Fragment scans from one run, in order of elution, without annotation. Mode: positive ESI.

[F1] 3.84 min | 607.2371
peak_list = [(168.101, 11), (180.100, 9), (293.185, 5), (299.138, 9), (301.155, 7), (315.050, 100), (316.054, 15), (346.193, 5), (348.203, 9), (392.194, 4), (406.212, 5), (421.236, 6), (464.218, 33), (465.224, 26), (466.226, 10), (589.304, 14), (590.308, 5)]

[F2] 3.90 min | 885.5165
peak_list = [(120.080, 4), (129.104, 4), (138.059, 4), (155.069, 8), (181.106, 4), (187.069, 4), (206.106, 3), (207.070, 3), (305.211, 3), (343.165, 26), (344.163, 6), (403.161, 4), (439.105, 3), (439.137, 5), (466.242, 5), (468.249, 27), (469.251, 8), (592.307, 4), (593.336, 13), (635.359, 4), (760.424, 39), (761.429, 13), (883.375, 4), (883.486, 10), (885.512, 100)]

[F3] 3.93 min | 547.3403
peak_list = [(255.185, 100), (256.190, 24), (299.175, 13), (300.180, 20), (378.254, 5), (379.260, 6), (545.343, 5)]

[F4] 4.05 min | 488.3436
peak_list = [(95.085, 6), (119.085, 7), (123.080, 7), (133.097, 5), (135.080, 20), (137.094, 5), (145.102, 5), (147.078, 7), (149.095, 22), (161.093, 6), (161.132, 15), (162.132, 6), (213.165, 5), (253.194, 6), (271.206, 100), (272.210, 23), (273.221, 12), (381.278, 14), (382.286, 5), (393.278, 8), (410.304, 25), (411.309, 13), (412.328, 8), (428.317, 30), (429.325, 10), (430.335, 9), (441.304, 9), (470.321, 7)]

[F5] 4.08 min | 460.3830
peak_list = [(107.084, 8), (121.099, 9), (126.125, 6), (145.102, 6), (147.116, 5), (153.136, 5), (161.133, 15), (171.116, 8), (177.129, 5), (183.122, 6), (187.119, 7), (189.127, 5), (195.099, 6), (211.112, 7), (228.034, 5), (233.129, 6), (255.217, 7), (256.212, 6), (285.124, 5), (299.172, 6), (299.230, 20), (312.103, 5), (317.207, 6), (317.241, 9), (427.363, 10), (442.368, 9), (443.353, 7), (460.382, 100)]

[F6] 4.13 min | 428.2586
peak_list = [(122.058, 8), (124.075, 9), (136.112, 45), (137.113, 11), (140.105, 52), (145.101, 10), (147.116, 8), (151.074, 6), (156.075, 12), (161.132, 60), (162.136, 7), (187.149, 9), (193.105, 8), (201.126, 7), (231.061, 6), (255.180, 6), (255.210, 57), (256.216, 10), (259.182, 9), (273.041, 7), (273.221, 100), (274.226, 20), (287.206, 9), (295.100, 7), (327.189, 7), (412.321, 48), (413.323, 10), (426.307, 13)]

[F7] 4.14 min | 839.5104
peak_list = [(136.075, 9), (155.070, 17), (180.102, 12), (187.103, 11), (194.117, 25), (255.139, 10), (272.157, 7), (287.137, 9), (297.158, 16), (298.172, 16), (299.138, 8), (319.204, 24), (343.157, 7), (422.243, 64), (423.255, 26), (424.258, 9), (443.188, 8), (444.198, 7), (466.763, 10), (521.313, 9), (545.321, 8), (547.331, 100), (548.334, 64), (590.342, 21), (644.012, 11), (714.419, 18), (715.418, 11), (839.509, 49)]

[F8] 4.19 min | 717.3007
peak_list = [(155.067, 6), (168.101, 5), (222.109, 4), (226.148, 4), (235.104, 4), (283.146, 4), (297.128, 4), (408.144, 5), (408.218, 6), (428.306, 6), (488.329, 9), (540.215, 5), (554.294, 4), (563.268, 7), (580.265, 20), (581.276, 8), (582.280, 6), (589.358, 6), (644.281, 6), (657.286, 4), (715.423, 6), (717.293, 100)]

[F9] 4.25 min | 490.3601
peak_list = [(121.063, 9), (147.116, 7), (159.116, 5), (161.096, 7), (161.131, 15), (165.090, 9), (173.131, 5), (178.121, 7), (179.106, 5), (215.178, 4), (255.211, 44), (256.213, 9), (271.206, 9), (273.220, 54), (274.224, 12), (381.278, 5), (383.294, 32), (384.295, 11), (410.301, 5), (412.320, 37), (413.325, 14), (428.316, 10), (430.331, 100), (431.335, 33), (432.337, 5), (472.342, 17), (473.346, 8)]

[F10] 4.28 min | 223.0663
peak_list = [(134.010, 10), (164.989, 8), (169.035, 36), (191.000, 100), (192.008, 12), (192.996, 20), (196.973, 13), (207.036, 49), (208.030, 21), (209.011, 100), (210.008, 20), (214.982, 13), (216.993, 12)]

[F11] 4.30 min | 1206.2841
peak_list = [(95.088, 6), (130.072, 6), (155.071, 54), (173.082, 14), (185.095, 8), (186.086, 8), (187.140, 14), (199.096, 13), (204.086, 17), (213.114, 7), (215.139, 100), (216.145, 15), (228.132, 8), (267.145, 6), (301.156, 7), (302.169, 37), (382.169, 5), (396.191, 5), (449.221, 6), (482.175, 24), (497.257, 5), (504.170, 8), (522.297, 6), (929.454, 5), (1020.334, 6), (1023.029, 6), (1134.909, 6), (1206.269, 10)]

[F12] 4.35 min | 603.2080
peak_list = [(166.086, 5), (180.102, 5), (315.048, 13), (406.091, 10), (479.120, 14), (480.129, 100), (480.252, 4), (481.131, 29), (603.206, 5)]

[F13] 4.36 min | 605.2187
peak_list = [(315.047, 16), (406.092, 6), (479.115, 5), (480.128, 100), (481.133, 24), (605.219, 4)]

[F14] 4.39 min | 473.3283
peak_list = [(131.086, 7), (140.106, 8), (145.096, 4), (149.096, 12), (161.131, 18), (162.135, 7), (163.113, 15), (176.152, 5), (187.150, 8), (199.148, 5), (255.212, 21), (256.212, 10), (273.220, 84), (274.225, 14), (335.133, 9), (385.312, 36), (386.312, 6), (396.330, 8), (397.308, 5), (414.335, 100), (415.345, 12), (455.196, 8), (456.350, 15), (471.307, 7), (473.322, 63)]

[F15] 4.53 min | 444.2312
peak_list = [(97.099, 6), (121.097, 9), (123.111, 5), (124.077, 5), (130.064, 25), (131.068, 7), (148.073, 16), (159.105, 9), (161.135, 6), (180.100, 12), (183.117, 6), (185.093, 5), (186.095, 6), (188.065, 8), (189.128, 7), (202.083, 100), (203.092, 22), (211.157, 7), (255.204, 6), (269.193, 5), (271.205, 9), (273.224, 10), (315.169, 69), (316.170, 14), (319.142, 19), (327.167, 18), (339.232, 5), (444.225, 88)]

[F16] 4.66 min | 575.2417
peak_list = [(126.092, 4), (180.100, 4), (312.086, 5), (330.096, 75), (331.101, 9), (450.156, 100), (451.159, 26), (452.159, 7), (575.237, 7)]

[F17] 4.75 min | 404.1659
peak_list = [(118.961, 5), (131.085, 4), (135.118, 5), (259.087, 100), (260.089, 15), (277.097, 89), (278.097, 10), (287.083, 6), (305.091, 24), (306.093, 5), (401.358, 9), (404.164, 7)]

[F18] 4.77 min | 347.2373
peak_list = [(130.065, 20), (136.063, 12), (146.060, 12), (149.071, 55), (150.053, 7), (158.060, 21), (159.066, 15), (161.071, 15), (172.075, 12), (174.057, 9), (175.085, 100), (176.090, 12), (192.064, 28), (203.082, 9), (204.103, 8), (218.080, 69), (219.080, 13), (221.092, 62), (222.094, 7), (230.189, 9), (244.207, 17), (245.208, 6), (270.185, 16), (287.210, 46), (288.212, 7), (329.224, 11), (330.209, 15), (347.235, 93)]

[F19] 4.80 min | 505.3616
peak_list = [(241.171, 6), (255.185, 79), (256.192, 100), (257.198, 27), (380.271, 16), (381.277, 20), (382.282, 11), (503.338, 7)]

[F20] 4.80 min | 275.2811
peak_list = [(88.064, 5), (102.093, 8), (106.085, 34), (107.049, 6), (137.061, 11), (149.094, 6), (212.237, 9), (213.915, 5), (215.100, 6), (230.244, 26), (256.262, 100), (257.265, 12), (269.033, 5)]

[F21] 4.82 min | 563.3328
peak_list = [(150.092, 11), (165.091, 17), (180.106, 20), (191.106, 8), (211.110, 10), (245.166, 8), (255.149, 17), (257.164, 17), (271.145, 20), (272.145, 12), (273.157, 8), (283.142, 11), (301.153, 11), (309.160, 9), (348.205, 23), (361.221, 9), (362.221, 52), (363.223, 9), (377.250, 49), (406.213, 8), (408.214, 8), (420.226, 100), (421.234, 68), (422.243, 36), (527.295, 13), (545.313, 27), (546.313, 13), (561.334, 29)]

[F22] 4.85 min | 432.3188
peak_list = [(91.056, 6), (145.102, 14), (147.117, 14), (149.134, 7), (158.082, 20), (159.115, 18), (161.129, 19), (173.133, 13), (177.125, 7), (199.146, 10), (201.165, 13), (212.135, 6), (213.161, 7), (215.180, 13), (217.161, 6), (227.179, 7), (241.200, 10), (254.207, 11), (255.211, 8), (256.220, 6), (273.223, 23), (321.257, 11), (339.264, 11), (412.360, 23), (413.301, 6), (413.365, 10), (414.303, 14), (430.369, 100)]

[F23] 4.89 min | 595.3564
peak_list = [(180.101, 100), (181.103, 11), (303.171, 17), (470.265, 6)]

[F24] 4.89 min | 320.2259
peak_list = [(98.059, 10), (122.097, 3), (123.044, 33), (124.046, 3), (159.091, 4), (163.074, 5), (210.187, 11), (218.026, 3), (256.261, 3), (320.222, 100)]

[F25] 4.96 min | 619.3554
peak_list = [(148.072, 12), (180.102, 5), (202.083, 60), (203.087, 7), (315.168, 100), (316.171, 18), (327.168, 27), (328.170, 4), (331.953, 6), (351.960, 5), (393.971, 12), (413.977, 8), (415.973, 8), (455.989, 11), (475.995, 11), (477.989, 22), (540.006, 60), (558.018, 20)]

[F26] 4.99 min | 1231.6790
peak_list = [(349.141, 5), (367.156, 9), (456.216, 15), (510.228, 44), (511.231, 11), (635.311, 100), (636.314, 34), (637.314, 7)]

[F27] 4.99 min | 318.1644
peak_list = [(120.080, 10), (121.088, 4), (123.042, 9), (131.058, 4), (137.061, 4), (138.093, 15), (162.091, 5), (173.122, 4), (180.100, 100), (181.103, 8), (188.063, 5), (206.048, 23), (224.061, 38), (240.050, 10), (242.070, 60), (257.087, 5), (258.061, 8)]

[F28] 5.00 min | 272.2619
peak_list = [(102.056, 3), (102.085, 3), (104.068, 26), (105.071, 3), (125.020, 4), (135.043, 6), (168.094, 3), (199.154, 3), (201.057, 6), (254.246, 6), (272.260, 100)]

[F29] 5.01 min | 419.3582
peak_list = [(95.086, 8), (107.086, 10), (109.102, 6), (119.085, 8), (121.099, 10), (131.087, 8), (135.116, 6), (147.116, 15), (149.131, 6), (159.115, 10), (161.133, 11), (163.146, 10), (175.147, 6), (187.148, 12), (189.167, 21), (199.147, 8), (201.166, 13), (203.175, 8), (206.086, 6), (215.176, 11), (229.190, 7), (255.210, 15), (263.081, 100), (275.231, 6), (281.091, 33), (309.087, 17), (383.335, 9), (401.348, 6)]

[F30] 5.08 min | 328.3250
peak_list = [(106.078, 21), (121.101, 45), (123.039, 34), (131.053, 23), (133.096, 20), (147.117, 27), (157.039, 27), (170.141, 21), (175.035, 29), (183.081, 23), (184.826, 21), (185.056, 20), (186.221, 82), (187.147, 28), (188.160, 100), (189.128, 21), (189.165, 39), (194.121, 22), (203.119, 27), (224.084, 20), (224.151, 42), (233.150, 41), (253.112, 24), (263.904, 22), (281.119, 20), (289.099, 22)]

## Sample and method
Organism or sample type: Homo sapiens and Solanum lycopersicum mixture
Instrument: maXis
Preparation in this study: Extraction in 70/30 MeOH/water, Oasis HLB SPE, resuspension with amitriptyline internal standard. UHPLC on Kinetex C18 or C18 polar columns, Maxis II qTOF, positive mode, triplicate injections.
Sample: extract: 70/30 methanol/water, SPE Oasis HLB; material: mixture of human serum (NIST SRM 1950), human fecal extracts and tomato seedling extract; serum percent: 0
Study: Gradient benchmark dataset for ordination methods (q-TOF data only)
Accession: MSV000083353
